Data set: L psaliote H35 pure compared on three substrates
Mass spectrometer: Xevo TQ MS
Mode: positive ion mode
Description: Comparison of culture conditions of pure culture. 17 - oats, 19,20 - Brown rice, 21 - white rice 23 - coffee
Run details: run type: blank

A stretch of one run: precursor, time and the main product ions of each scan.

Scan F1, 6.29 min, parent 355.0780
'254.8681': 100
'215.8620': 64
'311.1069': 39
'254.8834': 29
'272.8783': 27
'317.2178': 25
'216.8660': 22
'267.0060': 21
'285.0958': 21
'296.3345': 18
'98.9883': 18
'246.9239': 15
'116.0543': 15
'232.8669': 11
'168.9118': 11
'256.8718': 11
'223.0911': 10
'143.9603': 10
'251.9645': 9
'255.8673': 9
'340.0347': 9
'316.1086': 9
'355.0731': 9
'164.8787': 8
'233.8530': 8
'315.1149': 8
'311.1271': 8
'145.8784': 7

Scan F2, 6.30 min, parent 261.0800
'132.9931': 100
'133.0040': 60
'178.9641': 43
'134.9987': 37
'219.0564': 27
'219.9860': 15
'207.1332': 15
'149.0230': 13
'182.9824': 13
'256.2335': 11
'205.9017': 10
'150.9757': 9
'216.1118': 9
'178.9794': 9
'139.1167': 8
'160.9792': 8
'193.1167': 8
'192.0361': 7
'224.1653': 6
'220.0269': 6
'185.1200': 5
'245.1105': 5
'190.1684': 5
'222.9926': 4
'246.0147': 4
'219.9998': 4
'95.0459': 4
'172.0817': 4

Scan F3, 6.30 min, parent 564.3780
'441.7905': 100
'522.5978': 97
'441.8159': 66
'442.8028': 52
'420.2602': 41
'400.7238': 34
'479.0864': 30
'89.0573': 29
'443.7939': 29
'115.0568': 26
'546.2415': 24
'459.8182': 23
'367.9403': 23
'156.0667': 22
'506.1109': 21
'523.5969': 21
'287.1453': 20
'401.9977': 20
'283.0708': 20
'509.2990': 19
'439.1415': 18
'214.9777': 18
'432.9955': 17
'508.1620': 17
'95.0836': 17
'297.2894': 16
'424.1353': 16
'445.1966': 16

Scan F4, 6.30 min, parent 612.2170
'355.0692': 100
'357.0659': 100
'356.0685': 95
'266.9994': 48
'221.0833': 47
'281.0514': 30
'268.0004': 27
'268.9965': 24
'222.0819': 24
'358.0746': 17
'282.0547': 17
'223.0805': 16
'283.0527': 15
'402.9831': 11
'401.9868': 11
'73.0471': 10
'417.0349': 10
'416.0367': 9
'400.9860': 9
'147.0641': 7
'282.0426': 7
'403.9826': 5
'359.0602': 5
'326.9637': 5
'328.9710': 4

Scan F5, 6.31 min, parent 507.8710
'426.1469': 100
'427.1411': 57
'428.1310': 47
'403.9697': 45
'450.5154': 40
'385.1161': 40
'426.1241': 40
'425.1472': 37
'207.0564': 29
'384.1190': 28
'444.1595': 25
'133.0834': 24
'426.3276': 24
'248.0892': 23
'249.0600': 20
'89.0622': 18
'393.2975': 18
'428.1510': 16
'426.4071': 16
'234.0687': 15
'445.1571': 14
'481.2557': 14
'341.6999': 14
'385.0914': 14
'249.0937': 13
'400.9664': 13
'269.0280': 13
'261.1107': 13

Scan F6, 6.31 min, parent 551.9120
'133.0867': 100
'396.0509': 73
'313.1857': 50
'185.1217': 46
'399.0511': 39
'437.9183': 38
'405.1560': 36
'453.7872': 36
'208.9150': 31
'97.1042': 25
'386.7219': 25
'363.7916': 24
'365.1177': 22
'533.4188': 22
'173.0755': 22
'433.9829': 21

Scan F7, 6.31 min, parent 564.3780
'522.5742': 100
'442.8026': 79
'522.6010': 67
'441.8047': 61
'547.3392': 33
'523.6083': 27
'89.0621': 23
'282.2767': 20
'351.9424': 19
'439.8319': 18
'258.1873': 17
'281.0507': 15
'107.0898': 14
'348.1698': 14
'482.9428': 13
'443.7996': 12
'143.0844': 12
'461.9433': 12
'549.0265': 11
'398.8167': 11
'393.2004': 9
'476.0076': 9
'124.0799': 9
'418.0350': 9
'506.2496': 8
'508.1422': 8
'289.1292': 8
'299.2960': 8

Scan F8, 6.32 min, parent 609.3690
'355.0687': 100
'266.9979': 32
'356.0690': 31
'221.0842': 29
'281.0511': 21
'357.0677': 18
'400.9839': 10
'415.0343': 8
'73.0470': 8
'267.9979': 6
'282.0523': 6
'222.0847': 5
'489.0552': 5

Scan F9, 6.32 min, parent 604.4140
'177.1276': 100
'263.1630': 35
'207.1026': 28
'121.0648': 24
'87.0441': 24
'178.1296': 13
'219.1347': 5
'163.0772': 5
'122.0712': 5
'264.1702': 4

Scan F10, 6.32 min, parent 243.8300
'131.1650': 100
'217.1083': 69
'173.0793': 61
'242.2865': 58
'225.9606': 39
'185.1350': 37
'225.0461': 34
'204.1379': 32
'139.0065': 27
'227.8607': 20
'231.1178': 20
'151.1421': 18
'203.1050': 18
'226.0871': 18
'242.2747': 16

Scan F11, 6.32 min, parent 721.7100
'380.3165': 100
'381.3084': 15
'439.3856': 12
'381.3267': 11
'398.3269': 11
'440.1842': 11
'116.0694': 8
'440.3985': 6
'418.2692': 5

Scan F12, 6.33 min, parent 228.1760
'101.9615': 100
'166.9949': 48
'148.0849': 37
'148.9877': 36
'95.0868': 34
'162.1037': 29
'101.9689': 28
'100.9686': 25
'148.0950': 25
'189.0877': 25
'186.0566': 24
'81.0696': 23
'116.1082': 23
'145.9520': 20
'102.0877': 20
'149.0893': 20
'188.9058': 18
'133.1026': 15
'189.0549': 14
'99.9660': 14
'55.0536': 13
'174.1357': 12
'175.1100': 12
'175.1511': 12
'187.9845': 12
'206.9987': 12
'100.9559': 11
'147.9995': 11

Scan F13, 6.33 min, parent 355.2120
'266.9914': 100
'254.8666': 84
'311.1108': 81
'215.8697': 40
'255.8712': 36
'216.8677': 32
'267.9958': 31
'233.8458': 28
'272.8772': 25
'301.0438': 25
'152.8762': 24
'177.0483': 22
'295.9008': 21

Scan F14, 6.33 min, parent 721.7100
'380.3171': 100
'439.3836': 29
'545.1594': 10
'440.3963': 9
'95.0875': 8
'398.3194': 6
'116.0727': 6
'477.1141': 4

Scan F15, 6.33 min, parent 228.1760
'101.9652': 100
'145.9569': 24
'148.0853': 24
'97.1023': 22
'161.9165': 19
'88.0781': 15
'189.0893': 14
'100.9600': 13
'103.9644': 13
'189.0517': 12
'185.0824': 12
'186.1835': 10
'145.0165': 9
'149.0680': 8
'118.0641': 7
'191.1153': 7
'202.1098': 7
'135.0817': 7
'228.1745': 6
'78.9398': 6
'98.9621': 6
'117.9631': 6
'188.0572': 6
'186.1325': 6
'132.0560': 6
'141.9979': 6
'168.9639': 6
'186.9276': 6

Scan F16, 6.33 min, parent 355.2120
'215.8630': 100
'254.8676': 100
'266.9968': 91
'311.1121': 89
'255.8723': 47
'285.0973': 25
'217.8748': 25
'231.8600': 24
'133.9353': 24
'208.1731': 23
'312.1039': 21
'193.9451': 20
'182.8820': 19
'314.9279': 18
'272.8922': 18
'234.1618': 17
'223.0839': 17
'285.0056': 16
'166.8923': 16
'169.0534': 16
'165.8787': 15
'103.0700': 14
'256.8690': 14
'255.0634': 13
'164.8761': 13
'298.0056': 13
'341.0108': 12
'164.0461': 12

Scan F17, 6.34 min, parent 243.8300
'160.9485': 100
'202.1142': 68
'71.0829': 64
'242.2886': 55
'204.1374': 53
'156.9895': 36
'204.0840': 32
'185.1122': 31
'225.1247': 31
'131.9707': 30
'164.0805': 30
'217.1108': 29
'162.9924': 28
'191.1811': 27
'198.1492': 25
'98.9733': 22
'190.9840': 22
'101.9625': 21
'204.9933': 21
'132.0995': 21
'185.0199': 18
'204.1152': 18

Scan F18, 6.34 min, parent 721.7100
'380.3164': 100
'381.3224': 34
'675.2444': 9
'439.3802': 8
'273.2188': 5
'439.3986': 5
'398.3233': 5
'382.3308': 4
'440.3730': 4
'681.2309': 4

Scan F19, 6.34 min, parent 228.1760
'101.9687': 100
'148.0881': 70
'145.9526': 67
'228.1745': 57
'104.9526': 44
'60.9389': 43
'101.9594': 38
'129.0023': 33
'131.0565': 32
'213.1620': 32
'147.0869': 26
'171.0646': 22
'211.1445': 22
'212.0620': 22
'173.0232': 21
'149.0798': 20
'103.9589': 20
'100.9580': 19
'189.0507': 19
'75.9254': 16
'125.9616': 16
'143.9764': 16
'149.9425': 16
'102.9677': 16
'146.9725': 15
'148.9905': 15
'86.9399': 15
'189.1176': 14

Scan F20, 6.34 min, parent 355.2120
'254.8695': 100
'313.1675': 52
'271.1737': 51
'255.8725': 48
'181.8712': 38
'215.8624': 37
'313.3307': 36
'233.8506': 30
'254.8557': 26
'165.8713': 26
'311.1031': 24
'143.9561': 24
'133.9331': 22
'208.1265': 22
'315.1441': 21
'313.9109': 20
'251.8438': 18
'216.8711': 18
'256.8867': 17
'312.1103': 17
'311.2773': 16
'202.9677': 16
'253.8656': 16
'281.2607': 16
'245.9112': 15
'339.0234': 15
'274.9071': 14
'212.8816': 14

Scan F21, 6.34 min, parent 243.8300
'162.0980': 100
'204.9724': 95
'93.0696': 92
'242.2825': 92
'139.0489': 68
'100.9548': 58
'201.1974': 55
'70.0670': 50
'160.9774': 45
'124.0861': 39
'173.0831': 37
'72.0896': 36
'165.9841': 34
'207.1397': 34
'207.0393': 33

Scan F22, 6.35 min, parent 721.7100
'380.3159': 100
'381.3199': 21
'439.3912': 17
'116.0695': 12
'662.5799': 8
'440.3974': 5
'721.7045': 5

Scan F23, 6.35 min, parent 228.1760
'101.9602': 100
'100.9617': 92
'103.9619': 62
'148.0863': 45
'185.9152': 33
'190.1172': 32
'149.0692': 31
'107.0609': 29
'186.1340': 24
'145.9484': 23
'189.1055': 22
'135.9230': 21
'101.9688': 20
'126.9877': 20
'173.0939': 19
'188.0666': 19
'160.9716': 17
'187.9237': 17
'148.9957': 16
'135.1038': 15
'102.9495': 14
'127.9663': 14
'102.9695': 14
'142.9935': 14
'144.9963': 14
'148.9799': 14
'185.1245': 14

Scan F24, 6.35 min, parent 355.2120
'254.8672': 100
'266.9955': 55
'255.8757': 34
'311.1180': 27
'311.1016': 26
'233.8579': 24
'223.0899': 21
'211.8753': 19
'216.8690': 18
'182.8809': 16
'256.8930': 15
'274.0856': 15
'341.0184': 15
'215.8752': 14
'215.8625': 13
'271.9714': 13
'312.1160': 13
'254.8896': 12
'187.8691': 11
'296.8953': 11
'339.0624': 11
'148.0500': 11
'308.1534': 10
'184.8786': 9
'235.8427': 9
'265.1299': 9
'164.8755': 9
'221.0815': 9

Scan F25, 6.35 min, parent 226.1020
'99.9691': 100
'98.9635': 74
'84.0805': 38
'100.9671': 37
'170.0989': 33
'101.9605': 33
'99.9608': 31
'101.9694': 29
'139.9862': 28
'98.9713': 24
'115.9521': 21
'148.1053': 20
'118.9664': 20
'143.9599': 20
'73.9240': 18
'198.1841': 17
'199.0886': 16
'146.0211': 16

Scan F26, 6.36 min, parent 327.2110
'245.8799': 100
'217.8858': 97
'243.8844': 75
'215.8895': 63
'216.8900': 32
'202.8566': 29
'244.8839': 27
'218.8871': 21
'247.8775': 21
'100.9563': 15
'246.8808': 15
'219.8829': 13
'204.8587': 12
'204.8461': 10
'98.9616': 10
'174.8617': 9
'203.8552': 8
'117.9578': 6
'199.8836': 6
'203.8663': 6
'214.8790': 5
'195.9320': 5
'268.9713': 5
'285.0457': 5
'175.8619': 4

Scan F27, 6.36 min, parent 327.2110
'245.8794': 100
'217.8840': 91
'215.8903': 61
'243.8842': 53
'204.8515': 26
'244.8853': 25
'202.8581': 23
'216.8901': 16
'246.8851': 16
'219.8805': 14
'174.8598': 10
'218.8891': 9
'98.9600': 9
'100.9582': 8
'206.8459': 8
'176.8571': 8
'203.8593': 7
'247.8839': 7
'117.9612': 7
'115.9654': 6
'220.8655': 6
'98.9656': 5
'239.1228': 5
'222.8671': 5
'202.8710': 5
'247.8711': 4
'192.8629': 4

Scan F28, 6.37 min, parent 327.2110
'245.8782': 100
'217.8864': 94
'243.8828': 82
'215.8898': 62
'244.8854': 39
'204.8521': 38
'216.8895': 30
'218.8826': 14
'246.8772': 14
'202.8536': 13
'100.9562': 12
'268.9771': 12
'219.8835': 11
'247.8775': 10
'174.8665': 10
'222.8618': 10
'117.9585': 10
'176.8542': 9
'203.8511': 9
'217.8029': 9
'201.8905': 8
'269.9616': 7
'98.9635': 7
'115.9632': 7
'202.8649': 5
'176.8660': 5
'205.8502': 4

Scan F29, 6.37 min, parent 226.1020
'99.9701': 100
'98.9614': 59
'101.9636': 54
'149.1235': 35
'134.1007': 33
'134.1718': 32
'100.9609': 21
'143.9595': 17
'185.9384': 16
'139.9915': 14
'170.0936': 14
'148.0878': 13
'115.9668': 11
'145.9496': 10
'97.9370': 10
'103.9670': 9
'138.9596': 8

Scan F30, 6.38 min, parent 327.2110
'245.8799': 100
'217.8838': 99
'243.8837': 83
'215.8883': 55
'244.8851': 38
'216.8907': 38
'246.8798': 23
'204.8520': 22
'247.8786': 19
'176.8584': 16
'202.8576': 13
'98.9592': 13
'218.8843': 11
'197.8767': 10
'219.8850': 10
'100.9589': 9
'206.8496': 9
'203.8642': 8
'115.9651': 7
'199.8965': 7
'268.9744': 7
'174.8661': 7
'286.3118': 6
'230.8407': 5
'117.9576': 5
'327.2068': 4
'205.8603': 4
'248.8755': 4

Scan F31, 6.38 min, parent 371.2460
'266.9986': 100
'355.0723': 87
'356.0688': 31
'268.0036': 28
'287.8977': 27
'267.0172': 17
'269.0008': 16
'329.9607': 12
'357.9396': 11
'250.8666': 9
'328.0781': 9
'332.1392': 7
'355.1049': 7
'202.8324': 6
'356.2743': 6
'267.9900': 6
'343.0804': 5
'183.9100': 5
'334.2558': 5
'206.0584': 4
'289.8671': 4
'215.0273': 4
'215.1033': 4
'287.0440': 4

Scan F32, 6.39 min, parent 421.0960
'366.1563': 100
'402.0056': 37
'164.9889': 23
'380.4299': 23
'133.0831': 21
'349.1333': 20
'199.0084': 16
'310.0917': 16
'383.2039': 15
'240.2296': 14
'217.1884': 14
'340.1621': 14
'380.1527': 14
'338.1556': 14
'207.0195': 13
'384.2028': 13
'177.1263': 13
'297.0055': 13
'306.9583': 13
'396.3659': 12
'299.8705': 11
'310.1150': 11
'219.2123': 11
'243.1060': 11
'274.2353': 11
'344.9310': 11
'375.2426': 11
'383.4368': 10

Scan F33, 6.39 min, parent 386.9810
'217.8635': 100
'116.0536': 64
'172.1164': 54
'88.0267': 53
'273.1679': 48
'385.3702': 45
'262.8126': 37
'140.1495': 36
'348.1897': 33
'111.0436': 31
'348.0906': 31
'385.2719': 31
'155.0675': 29
'221.9740': 29
'229.0382': 28
'317.2901': 28
'288.8502': 27
'349.2431': 26
'385.2453': 24
'173.1139': 24
'346.1938': 23
'151.0377': 22
'192.0192': 22
'230.1689': 22
'258.1849': 22
'311.0522': 22
'337.0569': 22
'347.1431': 22

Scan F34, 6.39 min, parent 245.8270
'207.0353': 100
'192.0629': 51
'208.0296': 42
'202.1277': 20
'107.0618': 19
'186.9829': 19
'208.8853': 17
'189.1194': 15
'119.0869': 13
'207.1287': 13
'121.1002': 11
'163.0957': 11
'124.0836': 10
'148.1164': 10
'189.1681': 10
'175.1451': 10
'227.0257': 10
'167.9549': 9
'150.0676': 9
'164.8989': 9
'193.9783': 8
'157.0487': 8

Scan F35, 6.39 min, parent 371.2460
'355.0688': 100
'266.9984': 50
'356.0713': 24
'357.0675': 19
'328.0761': 13
'268.0072': 9
'268.9980': 8
'355.0997': 7
'342.2366': 5
'355.2668': 5
'120.0022': 5
'329.9705': 5
'227.0240': 4
'73.0528': 4

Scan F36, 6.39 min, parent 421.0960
'366.1707': 100
'267.1653': 57
'310.0134': 40
'379.2224': 27
'367.1620': 23
'225.9338': 21
'402.9847': 17
'363.1612': 16
'341.1628': 15
'383.1896': 15
'382.4314': 12
'366.1371': 12
'383.1682': 11
'103.0420': 10
'340.9772': 10
'213.0450': 10
'382.3864': 10
'175.1452': 9
'310.0874': 9
'342.2339': 9
'311.0098': 8
'342.2748': 8
'268.2294': 8
'170.9974': 8
'267.7835': 8
'313.8224': 8
'275.8646': 8
'230.8937': 7

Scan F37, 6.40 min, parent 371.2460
'355.0672': 100
'266.9987': 62
'356.0726': 38
'268.9931': 22
'357.0706': 15
'371.2463': 14
'287.0063': 13
'266.9233': 11
'219.9915': 9
'333.0009': 7
'73.0455': 7
'267.9969': 7
'333.2430': 7
'310.9802': 6
'331.2184': 6
'273.7973': 5
'219.8842': 5
'140.0356': 5
'197.1197': 5
'325.3195': 5
'330.1419': 4

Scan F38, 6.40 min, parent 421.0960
'402.9828': 100
'366.1551': 45
'177.1051': 43
'383.1962': 27
'210.1796': 22
'402.0075': 22
'367.1441': 21
'279.0274': 21
'194.8992': 19
'215.8799': 19
'160.9958': 17
'292.0478': 17
'81.0672': 16
'339.0507': 15
'338.9218': 14
'200.8300': 13
'292.7960': 11
'331.2252': 11
'350.0885': 11
'382.9491': 11
'316.0753': 11
'339.7872': 11
'341.7714': 11
'368.0767': 10
'405.1566': 10
'249.8437': 10
'256.8392': 10
'413.0294': 10

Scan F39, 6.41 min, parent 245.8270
'207.0341': 100
'203.9857': 30
'208.0392': 27
'208.0270': 23
'219.0994': 22
'207.0119': 20
'204.0860': 19
'192.9873': 15
'214.0694': 13
'226.0429': 12
'167.0912': 12
'209.0073': 12
'214.1310': 9
'143.0812': 9
'206.1829': 8
'189.1154': 7
'155.0600': 7
'192.9784': 6

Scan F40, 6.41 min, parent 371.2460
'355.0682': 100
'266.9977': 69
'356.0727': 47
'371.2434': 18
'73.0456': 15
'330.1225': 13
'329.1311': 11
'331.2239': 11
'268.0049': 9
'210.1207': 7
'268.9924': 7
'280.2731': 7
'358.1720': 7
'290.7961': 6
'331.2605': 6
'357.0597': 6
'229.8035': 6
'357.0776': 5
'330.3597': 5
'325.3071': 5
'357.2053': 5
'287.8969': 5
'250.8594': 4
'199.1523': 4

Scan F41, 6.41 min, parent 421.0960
'366.1519': 100
'173.1379': 68
'366.1691': 48
'403.9826': 45
'382.3908': 27
'367.1597': 25
'383.2130': 24
'280.9003': 24
'109.0971': 22
'133.1003': 22
'285.2737': 21
'341.8044': 21
'368.1565': 21
'408.2510': 20
'377.2524': 18
'341.1753': 17
'264.1546': 17
'383.3862': 17
'402.9984': 17
'263.8210': 15
'363.3196': 15
'321.2221': 14
'275.2328': 14
'318.3342': 14
'236.8627': 13
'297.8133': 13
'361.2961': 13
'95.0855': 12

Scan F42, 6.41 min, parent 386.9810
'191.1612': 100
'311.9761': 98
'304.9669': 95
'315.0161': 88
'132.9918': 78
'95.9681': 75
'221.9825': 34
'173.0848': 31
'365.8085': 30
'101.0649': 29
'348.2599': 29
'315.0972': 26
'177.1047': 22
'334.2652': 19
'55.0477': 17
'216.0086': 17
'265.7976': 17
'371.2384': 17
'261.1449': 17
'167.0007': 16
'204.1869': 16
'350.1591': 16
'89.0559': 15
'200.9746': 15
'287.8866': 15
'341.2033': 14
'347.1428': 14
'155.0717': 14

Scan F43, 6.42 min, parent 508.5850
'426.1409': 100
'385.1083': 22
'428.1327': 17
'461.0192': 12
'248.0848': 11
'402.9802': 11
'444.1498': 10
'467.7878': 10
'356.0781': 9
'400.9837': 8
'425.1459': 8
'170.0268': 7
'367.7984': 7
'491.0673': 7
'427.1253': 7
'261.0402': 6
'304.9767': 6
'387.1197': 6
'315.0325': 6
'427.0113': 6
'384.7021': 6
'220.0594': 6
'471.0909': 6
'204.0722': 5
'273.0299': 5
'409.2132': 5
'261.1058': 5

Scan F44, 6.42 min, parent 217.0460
'133.9313': 100
'141.0095': 44
'135.9287': 40
'177.0150': 23
'98.9655': 17
'94.9020': 11
'137.9303': 10
'178.0844': 10
'111.0422': 9
'93.0642': 8
'174.9756': 8
'133.9537': 7
'147.1053': 7
'178.1268': 7
'201.1332': 7
'178.9662': 6
'114.9671': 6
'135.0773': 5
'92.8939': 5
'141.0442': 5
'201.0570': 5
'153.9639': 5

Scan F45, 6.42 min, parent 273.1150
'232.1660': 100
'165.0699': 25
'230.1303': 18
'190.0105': 17
'199.0205': 17
'109.0664': 14
'192.0062': 14
'259.1108': 14
'171.8557': 13
'235.1271': 13
'255.1706': 13
'236.2179': 12
'181.9164': 11
'233.1689': 11
'215.1774': 11
'183.0712': 11
'217.1037': 11
'193.9014': 11
'259.1228': 10
'225.8600': 10
'266.8910': 10
'172.8763': 9
'173.9313': 8
'231.1277': 8
'215.0275': 8
'257.0754': 8
'137.9626': 8

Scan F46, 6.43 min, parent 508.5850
'508.5806': 100
'426.1344': 15
'385.1130': 9
'401.8051': 6
'401.9815': 5
'427.1309': 4
'426.1561': 4
'327.0421': 3
'248.0757': 3
'460.1851': 3
'133.0838': 3
'237.0846': 3
'383.0866': 2
'498.8096': 2
'386.1207': 2
'371.1699': 2
'492.5010': 2
'490.0370': 2
'235.0787': 2
'384.8329': 2
'74.0333': 2
'221.1380': 2
'304.9671': 2
'345.1522': 2
'279.0999': 2
'384.1151': 2
'267.1338': 2
'279.1373': 2

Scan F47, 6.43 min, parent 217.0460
'133.9292': 100
'201.0467': 65
'77.0351': 48
'141.0119': 38
'135.9233': 30
'175.0003': 24
'96.9665': 23
'137.9266': 23
'147.0481': 22
'135.9341': 22
'203.0918': 20
'131.0752': 19
'191.1817': 18
'92.9036': 18
'93.0629': 17
'138.9287': 17
'137.9166': 16
'203.1719': 16
'175.0760': 14
'177.0062': 14
'191.1355': 14
'200.1153': 14
'159.0179': 13
'177.0464': 13
'203.1516': 13
'155.0726': 13
'205.0986': 13
'190.1321': 12

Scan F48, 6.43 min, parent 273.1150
'235.1770': 100
'232.1774': 48
'225.8639': 32
'255.1700': 26
'236.0559': 23
'236.2013': 21
'77.0379': 18
'137.1048': 18
'124.0884': 18
'191.0064': 17
'217.1095': 16
'258.2068': 15
'148.0906': 14
'217.1650': 12
'179.1126': 12
'187.8527': 12
'202.1531': 12
'255.1416': 12
'207.0239': 10
'235.9847': 10
'230.1355': 9
'230.2039': 9

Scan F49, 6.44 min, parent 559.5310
'522.5940': 100
'341.3684': 63
'439.8212': 31
'543.0870': 28
'483.1977': 23
'291.9163': 23
'429.2310': 23
'308.1277': 21
'390.7270': 21
'346.7192': 20
'392.7177': 20
'482.8731': 19
'237.8320': 18
'480.2014': 18
'480.9334': 16
'523.5234': 15
'439.7924': 14
'347.6886': 14
'131.0293': 14
'386.7148': 14
'419.3123': 14
'287.0407': 13
'544.2601': 13
'347.7090': 12

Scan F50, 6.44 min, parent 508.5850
'508.5818': 100
'427.1566': 9
'426.1516': 7
'426.1311': 7
'493.5054': 6
'80.0557': 6
'427.1380': 6
'385.8164': 6
'385.1107': 5
'402.9898': 5
'333.0461': 4
'444.1545': 4
'403.1197': 4
'466.4518': 4
'248.0900': 4
'376.3992': 4
'402.9723': 4
'428.1350': 3
'203.0228': 3
'155.0677': 3
'480.0063': 3
'386.1220': 3
'290.1332': 3
'177.1135': 2
'305.1509': 2
'414.2996': 2
'115.0437': 2
'383.0320': 2

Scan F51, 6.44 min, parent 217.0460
'137.9181': 100
'133.9282': 79
'135.9242': 69
'201.0470': 41
'161.0572': 40
'98.9622': 33
'121.1032': 27
'94.9015': 20
'173.0781': 20
'175.9998': 19
'178.9817': 16
'159.0256': 15
'155.0732': 13
'171.1048': 12
'136.9265': 12
'109.1022': 11
'170.0435': 11
'198.0027': 11
'96.8899': 9
'201.0694': 8
'204.1099': 8
'137.9626': 8
'136.0159': 8
'98.9548': 5
